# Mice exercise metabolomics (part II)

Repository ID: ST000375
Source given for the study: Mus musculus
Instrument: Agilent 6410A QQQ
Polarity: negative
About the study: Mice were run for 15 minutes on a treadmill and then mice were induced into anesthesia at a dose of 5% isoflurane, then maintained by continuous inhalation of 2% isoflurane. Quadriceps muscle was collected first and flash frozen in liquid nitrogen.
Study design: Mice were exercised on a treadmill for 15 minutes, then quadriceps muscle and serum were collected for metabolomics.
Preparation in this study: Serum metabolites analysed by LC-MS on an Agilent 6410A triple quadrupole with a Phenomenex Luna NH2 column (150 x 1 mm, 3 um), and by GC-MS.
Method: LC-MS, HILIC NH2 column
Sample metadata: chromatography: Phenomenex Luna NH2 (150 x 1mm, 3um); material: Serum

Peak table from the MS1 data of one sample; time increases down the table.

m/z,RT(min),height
263.054,0.25,1.4e3
287.915,0.27,9.1e2
280.987,0.27,8.9e2
177.043,0.29,8.9e2
129.092,0.30,8.0e2
193.057,0.37,2.2e3
199.173,0.37,8.9e2
257.927,0.39,8.8e2
241.220,0.40,9.4e2
284.271,0.40,8.1e2
171.138,0.47,1.6e3
336.900,0.50,1.1e3
129.091,0.54,8.2e2
208.074,0.55,2.1e3
312.906,0.57,1.6e3
209.935,0.60,1.3e3
248.045,0.65,2.1e3
241.218,0.65,1.0e3
271.090,0.67,9.8e2
287.913,0.67,8.8e2
261.060,0.69,3.5e3
143.109,0.70,2.0e3
199.807,0.72,1.1e3
194.907,0.74,1.5e3
227.205,0.74,1.1e3
136.893,0.74,8.5e2
280.987,0.74,8.5e2
263.056,0.82,1.6e3
135.972,0.82,8.7e2
193.055,0.87,2.1e3
330.921,0.90,1.4e3
209.069,0.92,1.0e3
162.840,0.92,8.7e2
234.924,0.97,1.1e3
265.150,0.97,8.6e2
130.992,0.99,1.0e3
326.028,1.00,9.9e2
195.036,1.00,8.3e2
330.082,1.02,8.9e2
274.053,1.04,1.6e3
241.216,1.05,9.7e2
209.937,1.07,1.2e3
284.270,1.07,8.5e2
271.157,1.07,8.2e2
234.004,1.09,8.2e2
339.036,1.14,1.4e3
330.082,1.14,9.4e2
258.923,1.15,2.5e3
271.087,1.15,1.1e3
276.053,1.15,9.3e2
330.976,1.17,9.4e2
194.908,1.19,1.4e3
263.056,1.24,1.9e3
230.987,1.24,9.4e2
136.936,1.25,9.8e2
234.925,1.25,9.1e2
285.102,1.29,3.5e3
208.073,1.29,1.9e3
250.041,1.30,8.4e2
160.844,1.30,8.4e2
225.083,1.32,9.2e2
316.064,1.32,8.6e2
274.056,1.34,1.6e3
345.091,1.34,1.2e3
227.204,1.35,1.1e3
241.218,1.35,9.1e2
199.171,1.37,1.1e3
271.161,1.39,8.4e2
326.031,1.44,9.0e2
286.106,1.45,8.0e2
234.926,1.47,9.6e2
180.991,1.49,9.3e2
177.041,1.50,9.6e2
280.988,1.50,8.9e2
265.148,1.50,8.1e2
704.511,1.54,3.0e3
747.491,1.54,1.3e3
136.893,1.54,1.1e3
211.065,1.54,8.4e2
271.087,1.54,8.1e2
684.590,1.55,2.4e3
494.968,1.55,8.5e2
670.579,1.55,8.1e2
680.564,1.57,3.3e3
309.223,1.57,2.9e3
683.580,1.57,2.4e3
279.233,1.57,2.4e3
253.217,1.57,1.2e3
614.530,1.57,1.2e3
711.532,1.57,8.4e2
659.494,1.57,8.3e2
330.979,1.57,8.1e2
727.548,1.59,3.9e3
610.543,1.59,3.8e3
281.249,1.59,3.6e3
678.529,1.59,3.1e3
256.236,1.59,2.3e3
327.233,1.59,1.8e3
586.497,1.59,1.6e3
227.202,1.59,1.5e3
697.505,1.59,1.4e3
724.522,1.59,1.2e3
562.520,1.59,1.2e3
459.330,1.59,9.2e2
536.508,1.59,9.1e2
671.496,1.59,9.0e2
773.537,1.59,8.8e2
646.611,1.59,8.7e2
663.509,1.59,8.5e2
386.820,1.59,8.4e2
352.857,1.59,8.1e2
622.542,1.60,4.0e3
223.028,1.60,3.2e3
596.528,1.60,3.1e3
585.343,1.60,2.7e3
706.633,1.60,2.6e3
171.140,1.60,2.5e3
235.183,1.60,2.0e3
313.082,1.60,1.9e3
665.528,1.60,8.1e2
426.359,1.62,3.9e3
239.061,1.62,3.8e3
165.042,1.62,2.9e3
413.287,1.62,1.5e3
388.819,1.62,1.1e3
129.093,1.62,1.1e3
390.820,1.62,8.7e2
350.307,1.64,3.1e3
410.327,1.64,2.6e3
334.313,1.64,1.0e3
412.344,1.65,4.1e3
352.326,1.65,1.5e3
402.299,1.65,9.5e2
334.309,1.65,8.8e2
898.495,1.67,2.2e3
393.277,1.67,2.0e3
900.517,1.67,2.0e3
428.340,1.67,1.2e3
878.592,1.69,4.0e3
822.572,1.69,3.4e3
854.575,1.69,2.9e3
824.555,1.69,2.4e3
778.555,1.69,2.1e3
742.530,1.69,2.0e3
388.296,1.69,1.7e3
797.546,1.69,1.6e3
776.545,1.69,1.4e3
449.175,1.69,1.4e3
856.572,1.69,1.3e3
365.248,1.69,1.3e3
834.557,1.69,1.3e3
751.464,1.69,1.1e3
832.585,1.69,1.0e3
914.557,1.69,1.0e3
897.608,1.69,8.7e2
912.569,1.69,8.6e2
916.470,1.69,8.4e2
812.530,1.70,2.6e3
802.558,1.70,2.5e3
744.555,1.70,1.6e3
780.547,1.70,1.5e3
872.594,1.70,1.3e3
877.575,1.70,1.2e3
856.558,1.70,1.1e3
881.577,1.70,1.0e3
745.485,1.70,1.0e3
741.495,1.70,8.2e2
626.347,1.74,4.0e3
193.056,1.74,2.2e3
578.327,1.74,1.9e3
584.357,1.74,1.5e3
661.370,1.74,1.1e3
663.356,1.74,8.0e2
582.369,1.75,2.8e3
480.310,1.75,2.1e3
580.346,1.75,1.9e3
552.313,1.75,9.7e2
388.135,1.77,1.0e3
560.327,1.77,9.8e2
528.289,1.77,9.0e2
762.521,1.79,2.2e3
529.292,1.79,1.2e3
227.205,1.79,1.0e3
470.258,1.79,9.8e2
345.092,1.80,1.6e3
274.057,1.80,1.5e3
172.961,1.82,3.0e3
136.895,1.82,1.0e3
472.247,1.82,8.9e2
347.092,1.82,8.4e2
197.810,1.84,2.8e3
208.938,1.84,2.0e3
134.897,1.84,1.9e3
195.813,1.84,1.9e3
501.265,1.84,1.1e3
517.277,1.84,9.4e2
334.152,1.84,9.3e2
141.019,1.85,2.7e3
199.807,1.85,1.4e3
449.285,1.85,1.3e3
